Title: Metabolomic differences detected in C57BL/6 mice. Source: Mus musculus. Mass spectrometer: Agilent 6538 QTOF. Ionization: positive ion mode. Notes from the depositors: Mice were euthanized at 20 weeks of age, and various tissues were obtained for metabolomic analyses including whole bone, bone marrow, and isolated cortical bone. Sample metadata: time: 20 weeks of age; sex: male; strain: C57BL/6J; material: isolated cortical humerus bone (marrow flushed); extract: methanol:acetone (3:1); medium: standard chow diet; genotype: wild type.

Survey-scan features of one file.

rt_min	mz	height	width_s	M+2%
11.01	173.076	1.5e3	14	-
11.04	126.965	2.6e3	11	-
11.04	161.977	1.6e3	27	-
11.06	220.875	1.4e3	8	-
11.08	194.932	1.7e3	31	-
11.10	166.128	2.2e3	22	-
11.10	305.154	1.9e3	25	-
11.10	353.263	1.3e3	109	-
11.10	130.155	1.3e3	20	-
11.10	132.899	1.2e3	60	-
11.13	170.069	6.7e3	14	-
11.13	229.085	6.0e3	14	-
11.13	126.023	4.2e3	12	-
11.13	248.055	1.6e3	12	-
11.15	132.099	2.1e3	56	-
11.15	171.073	1.5e3	12	-
11.17	157.886	1.2e3	90	-
11.19	134.891	1.7e3	80	-
11.19	600.076	1.4e3	11	-
11.19	130.084	1.3e3	14	-
11.22	114.955	2.9e3	26	-
11.22	112.046	1.4e3	49	-
11.24	161.977	1.5e3	46	-
11.26	108.957	4.1e3	84	-
11.26	123.962	3.7e3	16	-
11.26	126.961	3.2e3	19	-
11.26	204.884	1.8e3	72	-
11.26	305.148	1.7e3	26	-
11.29	166.133	1.9e3	8	-
11.29	285.276	1.7e3	46	-
11.31	114.088	1.4e3	27	-
11.38	125.984	2.0e3	12	-
11.42	297.164	1.5e3	22	-
11.42	200.852	1.2e3	12	-
11.44	120.964	3.4e3	110	-
11.49	137.102	4.2e3	7	-
11.49	134.891	1.3e3	10	-
11.51	185.095	2.1e3	10	-
11.51	243.936	1.8e3	30	-
11.51	107.070	1.4e3	37	-
11.54	126.124	1.6e3	57	-
11.54	229.085	1.4e3	11	-
11.56	285.271	1.9e3	7	-
11.56	130.155	1.5e3	14	-
11.56	174.874	1.4e3	120	-
11.56	256.255	1.3e3	18	-
11.60	114.914	2.4e3	7	-
11.60	166.128	1.9e3	20	-
11.60	133.072	1.3e3	35	-
11.63	213.886	1.4e3	30	-
11.65	102.127	2.9e3	14	-
11.67	110.941	2.7e3	25	-
11.72	217.097	4.5e3	69	-
11.72	288.912	1.3e3	19	-
11.74	139.104	1.7e3	40	-
11.74	213.881	1.7e3	8	-
11.74	164.925	1.5e3	105	-
11.74	116.928	1.3e3	40	-
11.78	124.959	4.9e3	15	-
11.78	123.962	3.4e3	22	-
11.78	115.956	2.6e3	29	-
11.81	137.106	4.1e3	19	-
11.85	217.103	3.9e3	10	-
11.85	248.893	2.2e3	93	-
11.94	184.883	3.7e3	241	-
11.97	156.887	7.9e3	245	-
11.97	166.128	1.8e3	30	-
11.99	128.960	1.6e3	11	-
12.01	213.886	1.7e3	42	-
12.01	172.856	1.4e3	11	-
12.01	297.164	1.3e3	19	-
12.03	198.125	1.3e3	63	-
12.08	285.276	2.2e3	44	-
12.13	132.075	1.5e3	8	-
12.15	130.155	1.4e3	30	-
12.15	170.087	1.2e3	33	-
12.17	305.148	1.7e3	16	-
12.19	125.984	2.0e3	56	-
12.26	197.910	1.7e3	20	-
12.28	132.899	1.4e3	25	-
12.28	241.882	1.3e3	12	-
12.28	240.839	1.3e3	37	-
12.28	289.119	1.2e3	109	-
12.31	124.963	4.5e3	135	-
12.31	217.097	4.0e3	15	-
12.31	141.957	1.9e3	10	-
12.31	114.088	1.2e3	49	-
12.38	161.101	1.5e3	34	-
12.40	288.918	1.5e3	67	-
12.42	141.953	2.6e3	7	-
12.44	120.968	2.4e3	12	-
12.47	204.884	1.6e3	11	-
12.49	217.103	4.2e3	19	-
12.49	166.128	1.6e3	52	-
12.49	200.852	1.2e3	14	-
12.51	143.991	2.3e3	12	-
12.51	114.914	2.2e3	19	-
12.51	262.918	1.6e3	19	-
12.53	141.957	2.2e3	8	-
12.53	132.099	1.5e3	11	-
12.53	140.956	1.3e3	8	-
12.56	138.101	9.8e3	15	-
12.56	126.961	1.9e3	20	-
12.60	143.995	2.1e3	26	-
12.60	285.276	1.7e3	14	-
12.60	162.127	1.6e3	7	-
12.65	353.263	1.4e3	56	-
12.67	213.881	1.5e3	11	-
12.72	161.977	1.5e3	59	-
12.72	139.104	1.4e3	53	-
12.76	143.991	1.9e3	7	-
12.76	285.271	1.7e3	16	-
12.78	112.046	1.2e3	14	-
12.81	217.097	4.8e3	34	-
12.83	102.123	2.5e3	11	-
12.85	141.953	2.3e3	75	-
12.92	116.102	1.5e3	8	-
12.94	120.968	2.2e3	20	-
12.97	123.962	3.4e3	16	-
12.97	126.965	2.1e3	23	-
12.99	116.928	1.8e3	27	-
13.03	107.965	6.3e3	481	-
13.06	319.219	1.3e3	29	-
13.10	217.103	4.6e3	19	-
13.10	126.961	1.5e3	8	-
13.10	158.972	1.4e3	15	-
13.15	285.276	2.1e3	26	-
13.15	162.123	1.7e3	20	-
13.22	226.948	2.8e3	271	-
13.22	231.900	2.1e3	31	-
13.22	111.940	2.1e3	72	-
13.24	137.958	2.7e3	12	-
13.24	141.957	1.8e3	14	-
13.24	288.918	1.4e3	75	-
13.26	138.101	8.9e3	14	-
13.26	123.962	2.4e3	18	-
13.26	381.291	1.3e3	11	-
13.28	295.147	2.3e3	132	-
13.28	245.095	1.7e3	56	-
13.37	148.110	2.7e3	10	-
13.37	158.972	1.3e3	15	-
13.40	220.932	1.6e3	20	-
13.40	222.895	1.3e3	8	-
13.44	128.948	1.7e3	30	-
13.44	166.128	1.5e3	38	-
13.46	114.955	2.3e3	10	-
13.46	126.124	2.3e3	98	-
13.46	305.148	1.6e3	25	-
13.49	174.148	2.6e3	14	-
13.49	243.936	1.4e3	40	-
13.49	240.953	1.3e3	15	-
13.51	143.995	2.3e3	93	-
13.51	305.154	1.6e3	40	-
13.53	1259.930	1.5e3	72	-
13.53	132.899	1.2e3	15	-
13.56	126.957	2.0e3	11	-
13.58	217.097	4.4e3	37	-
13.58	285.271	2.3e3	56	-
13.60	301.134	1.8e3	25	-
13.67	110.941	2.1e3	37	-
13.69	107.006	1.4e3	38	-
13.69	166.133	1.4e3	25	-
13.71	114.955	1.9e3	12	-
13.71	139.100	1.3e3	19	-
13.74	142.970	2.3e3	12	-
13.81	137.106	3.0e3	44	-
13.81	114.088	1.5e3	31	-
13.83	174.874	1.2e3	40	-
13.85	120.964	3.0e3	90	-
13.87	138.101	8.3e3	10	-
13.92	217.103	3.8e3	8	-
13.92	130.155	1.8e3	22	-
13.94	164.925	1.8e3	143	-
13.94	102.127	1.4e3	18	-
13.96	128.948	1.3e3	10	-
13.99	125.984	1.8e3	29	-
14.03	108.957	2.3e3	37	-
14.03	301.134	1.4e3	5	-
14.03	289.119	1.2e3	46	-
14.06	109.073	1.3e3	29	-
14.06	193.991	1.2e3	18	-
14.15	126.961	2.0e3	11	-
14.15	285.276	2.0e3	25	-
14.15	166.128	1.6e3	7	-
14.15	220.932	1.4e3	34	-
14.15	245.095	1.2e3	33	-
14.17	120.968	2.7e3	8	-
14.17	134.940	1.6e3	12	-
14.19	124.959	3.2e3	14	-
14.19	285.271	2.6e3	22	-
14.21	108.077	2.9e3	105	-
14.30	243.936	1.5e3	41	-
14.30	297.164	1.5e3	35	-
14.33	217.097	3.8e3	30	-
14.33	212.140	1.3e3	31	-
14.40	128.948	1.9e3	25	-
14.40	103.053	1.2e3	8	-
14.44	123.962	2.5e3	15	-
14.44	141.953	2.1e3	44	-
14.44	305.154	1.7e3	50	-
14.46	215.083	1.3e3	14	-
14.49	137.102	2.5e3	14	-
14.49	114.955	1.7e3	8	-
14.51	117.931	1.3e3	18	-
14.53	110.941	2.1e3	34	-
14.58	102.127	1.6e3	22	-
14.58	158.972	1.5e3	30	-
14.58	205.900	1.5e3	11	-
14.58	111.943	1.4e3	16	-
14.60	217.097	4.2e3	5	-
14.60	108.961	2.2e3	8	-
14.62	99.998	1.5e3	12	-
14.65	114.951	2.0e3	20	-
14.67	148.110	1.4e3	30	-
14.71	162.916	1.7e3	18	-
14.74	110.945	1.3e3	14	-
14.74	132.899	1.3e3	25	-
14.76	212.140	1.4e3	38	-
14.78	217.097	4.2e3	14	-
14.83	174.148	2.1e3	11	-
14.85	245.095	1.4e3	49	-
14.87	353.256	1.4e3	11	-
14.90	161.977	1.7e3	67	-
14.90	130.155	1.6e3	12	-
14.96	116.928	1.3e3	30	-
14.99	139.100	1.5e3	10	-
15.03	138.994	1.8e3	76	-
15.08	158.959	1.6e3	10	-
15.08	111.940	1.6e3	26	-
15.08	288.918	1.5e3	33	-
15.10	161.101	1.3e3	16	-
15.17	297.164	1.4e3	22	-
15.19	215.119	1.2e3	11	-
15.21	134.940	1.4e3	12	-
15.21	220.927	1.3e3	12	-
15.24	217.103	4.5e3	22	-
15.24	120.968	2.4e3	38	-
15.24	243.936	1.6e3	48	-
15.24	218.915	1.4e3	20	-
15.24	158.972	1.3e3	16	-
15.26	120.964	2.6e3	16	-
15.28	142.974	3.6e3	123	-
15.30	137.102	2.0e3	22	-
15.30	143.991	1.6e3	12	-
15.37	285.276	2.4e3	94	-
15.37	205.905	2.1e3	20	-
15.39	226.948	2.4e3	117	-
15.39	143.149	1.2e3	12	-
15.44	138.097	6.7e3	45	-
15.44	231.905	2.0e3	83	-
15.44	116.928	1.7e3	14	-
15.44	121.086	1.3e3	27	-
15.46	141.953	3.1e3	35	-
15.51	148.110	1.4e3	31	-
15.60	123.962	2.1e3	15	-
15.60	117.931	1.3e3	41	-
15.62	137.962	2.3e3	72	-
15.62	114.951	1.5e3	5	-
15.62	175.118	1.3e3	10	-
15.69	218.915	1.4e3	50	-
15.74	217.097	3.6e3	12	-
15.76	120.968	2.9e3	16	-
15.78	1559.908	1.3e3	278	-
15.80	305.154	1.7e3	8	-
15.83	121.968	1.2e3	12	-
15.87	205.905	1.7e3	23	-
15.94	147.087	2.9e3	33	-
15.94	102.951	1.4e3	18	-
15.96	217.103	3.9e3	34	-
15.96	305.148	1.8e3	7	-
15.96	99.998	1.7e3	8	-
15.96	111.940	1.3e3	15	-
15.98	137.106	2.7e3	44	-
15.98	256.902	1.2e3	29	-
16.03	198.909	2.0e3	84	-
16.03	178.024	1.2e3	14	-
16.03	130.155	1.2e3	18	-
16.05	288.918	1.6e3	34	-
16.05	173.076	1.4e3	12	-
16.05	126.965	1.3e3	15	-
16.08	267.113	1.3e3	18	-
16.10	193.991	1.7e3	29	-
16.10	158.972	1.5e3	16	-
16.17	164.925	1.7e3	45	-
16.17	102.937	1.3e3	10	-
16.19	126.124	2.3e3	165	-
16.19	239.234	1.5e3	15	-
16.19	162.123	1.2e3	19	-
16.21	120.968	2.3e3	11	-
16.28	240.958	1.6e3	14	-
16.30	126.961	1.8e3	15	-
16.30	305.154	1.6e3	14	-
16.33	143.995	1.7e3	31	-
16.35	205.905	1.8e3	27	-
16.35	300.910	1.2e3	26	-
16.37	138.097	5.9e3	45	-
16.37	114.955	2.1e3	27	-
16.39	132.899	1.4e3	15	-
16.42	217.097	4.2e3	11	-
16.44	285.276	2.2e3	37	-
16.46	111.943	1.6e3	33	-
16.46	109.073	1.3e3	34	-
16.48	148.105	1.5e3	14	-
16.51	215.083	1.2e3	15	-
16.53	162.916	1.6e3	61	-
16.55	158.972	1.4e3	19	-
16.58	297.164	1.3e3	69	-
16.60	267.113	1.2e3	68	-
16.62	220.932	1.8e3	53	-
16.62	143.991	1.7e3	29	-
16.62	204.884	1.2e3	20	-
16.67	164.925	1.5e3	14	-
16.67	132.899	1.3e3	10	-
16.73	142.970	2.4e3	20	-
16.76	217.103	4.2e3	29	-
16.76	294.896	1.9e3	46	-
16.76	143.995	1.7e3	25	-
16.78	126.961	1.7e3	8	-
16.80	114.088	1.6e3	10	-
16.85	204.889	1.3e3	11	-
16.85	288.918	1.3e3	33	-
16.87	342.231	1.4e3	7	-
16.92	111.940	1.3e3	5	-
16.98	217.097	4.3e3	56	-
16.98	120.964	4.2e3	30	-
16.98	220.927	1.7e3	7	-
17.01	244.915	4.1e3	168	-
17.01	124.963	3.5e3	37	-
17.01	245.095	1.3e3	26	-
17.05	168.933	4.0e3	138	-
17.05	258.247	1.2e3	26	-
17.07	120.968	3.6e3	12	-
17.07	226.948	2.4e3	31	-
17.07	305.154	1.6e3	41	-
17.14	301.134	2.0e3	29	-
17.14	184.883	1.5e3	30	-
17.14	150.912	1.2e3	19	-
17.17	217.103	3.5e3	20	-
17.17	114.951	2.5e3	12	-
17.19	137.106	1.9e3	44	-
17.19	289.119	1.4e3	19	-
17.19	342.231	1.2e3	15	-
17.21	214.915	3.3e3	42	-
17.23	136.057	2.8e3	20	-
17.23	231.905	1.7e3	27	-
17.23	160.176	1.7e3	12	-
17.26	285.276	2.7e3	5	-
17.26	239.234	1.3e3	33	-
17.32	220.932	1.3e3	8	-
17.35	137.962	2.9e3	23	-
17.35	99.998	2.1e3	90	-
17.35	102.053	1.5e3	12	-
17.35	126.961	1.3e3	11	-
17.37	214.136	1.4e3	35	-
17.39	193.991	1.6e3	8	-
17.39	288.918	1.4e3	8	-
17.42	130.155	1.6e3	27	-
17.48	285.271	3.3e3	22	-
17.48	148.906	1.2e3	12	-
17.51	136.110	3.0e3	10	-
17.55	130.998	2.6e3	53	-
17.55	111.940	2.1e3	14	-
17.55	149.042	1.2e3	11	-
17.57	138.097	4.2e3	42	-
17.57	109.099	1.3e3	52	-
17.60	193.991	1.6e3	19	-
17.62	125.984	2.2e3	104	-
17.62	143.995	1.5e3	34	-
17.62	152.115	1.4e3	11	-
17.66	231.905	1.5e3	7	-
17.69	240.953	2.3e3	80	-
17.69	226.948	2.3e3	34	-
17.69	195.909	2.2e3	95	-
17.69	137.106	1.6e3	22	-
17.69	111.943	1.4e3	14	-
17.71	114.088	1.4e3	18	-
17.73	231.900	1.5e3	8	-
17.78	133.004	1.4e3	19	-
17.80	214.910	3.1e3	18	-
17.80	220.932	1.6e3	30	-
17.80	239.234	1.3e3	23	-
17.80	130.155	1.2e3	29	-
17.82	158.972	2.7e3	72	-
17.82	173.076	1.3e3	60	-
17.85	108.077	1.9e3	26	-
17.87	141.957	4.4e3	10	-
17.89	143.991	1.5e3	23	-
17.91	137.962	3.4e3	57	-
17.94	204.884	1.5e3	34	-
17.94	218.910	1.2e3	10	-
17.96	110.067	2.4e3	172	-
17.96	297.164	1.4e3	101	-
18.01	130.998	2.6e3	16	-
18.01	285.271	2.1e3	12	-
18.03	126.961	1.8e3	5	-
18.03	149.042	1.7e3	33	-
18.05	205.905	1.7e3	5	-
18.07	193.991	1.5e3	8	-
18.07	137.106	1.5e3	19	-
18.07	276.881	1.3e3	33	-
